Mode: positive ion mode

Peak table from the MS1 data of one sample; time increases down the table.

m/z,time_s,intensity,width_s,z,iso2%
108.961,704,3.0e0,4,-,-
140.992,705,2.0e1,4,-,-
159.967,705,1.0e1,5,-,-
171.994,705,6.1e0,3,-,-
415.218,706,6.1e0,5,-,-
304.919,706,5.1e0,3,-,-
101.012,707,8.1e0,5,-,-
463.234,707,3.0e0,5,-,-
100.012,707,9.1e0,6,-,-
102.129,707,4.1e0,4,-,-
496.349,708,1.8e1,3,-,-
568.257,708,4.1e0,5,-,-
266.911,708,2.0e0,4,-,-
109.520,709,3.0e0,3,-,-
112.964,709,1.1e1,6,-,-
100.017,709,8.1e0,5,-,-
444.855,709,3.0e0,4,-,-
143.964,710,2.8e1,19,-,-
572.446,710,1.2e1,6,-,-
140.999,711,1.7e1,8,-,-
137.966,711,7.2e0,5,-,-
481.374,711,5.1e0,5,-,-
149.963,711,4.1e0,6,-,-
471.241,712,1.3e1,4,-,-
130.009,712,6.1e0,3,-,-
110.973,712,3.0e0,3,-,-
243.896,712,9.1e0,5,-,-
182.974,713,2.6e1,7,-,-
223.992,713,1.5e1,4,-,-
112.523,713,1.9e1,5,-,-
528.413,713,1.8e1,4,-,-
114.972,713,6.4e0,2,-,-
110.021,714,3.7e1,49,-,-
141.964,714,3.2e1,4,-,-
454.378,714,1.9e1,3,-,-
336.302,714,2.9e1,3,-,-
115.971,714,2.1e1,3,-,-
149.027,714,2.0e0,5,-,-
469.140,715,4.1e0,5,-,-
305.278,715,4.1e0,5,-,-
